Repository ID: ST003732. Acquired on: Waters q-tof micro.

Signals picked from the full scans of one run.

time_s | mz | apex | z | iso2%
571 | 1130.007 | 1.5e3 | - | -
571 | 1099.038 | 1.0e4 | 1 | 37
571 | 1119.966 | 3.9e3 | - | -
572 | 1077.977 | 6.3e3 | 1 | -
572 | 1093.950 | 5.4e3 | 1 | 34
572 | 1115.048 | 1.6e3 | - | -
573 | 326.379 | 2.0e3 | - | -
573 | 1068.931 | 1.9e3 | - | -
573 | 1047.005 | 6.9e3 | 1 | 32
573 | 1051.959 | 3.3e3 | 1 | 14
573 | 1067.933 | 3.2e3 | 1 | 35
573 | 1103.984 | 1.4e3 | - | -
574 | 722.510 | 2.5e3 | - | -
575 | 962.811 | 1.4e3 | - | -
575 | 940.885 | 8.1e3 | 1 | 37
575 | 909.783 | 2.7e3 | 1 | 45
575 | 919.822 | 2.7e3 | 1 | -
575 | 961.816 | 2.7e3 | 1 | -
575 | 945.839 | 2.3e3 | 1 | -
575 | 935.795 | 2.8e3 | - | -
575 | 1021.994 | 2.1e3 | - | -
575 | 883.780 | 1.7e3 | - | -
576 | 914.868 | 1.1e4 | 1 | 23
576 | 1088.043 | 2.1e3 | 1 | -
576 | 867.787 | 1.6e3 | - | -
576 | 1114.051 | 1.4e3 | - | -
576 | 888.854 | 1.1e4 | 1 | 23
576 | 862.837 | 6.1e3 | 1 | 27
576 | 966.901 | 4.5e3 | 1 | 41
576 | 893.809 | 2.9e3 | 1 | -
576 | 1020.982 | 2.4e3 | - | -
576 | 936.811 | 1.6e3 | - | -
576 | 1087.037 | 2.4e3 | 1 | 49
577 | 836.823 | 5.0e3 | 1 | 26
577 | 858.754 | 1.5e3 | - | -
577 | 857.750 | 2.2e3 | - | -
578 | 430.916 | 1.7e3 | - | -
578 | 430.912 | 1.4e3 | - | -
579 | 1132.022 | 2.2e3 | 1 | -
579 | 1153.081 | 1.5e3 | 1 | 50
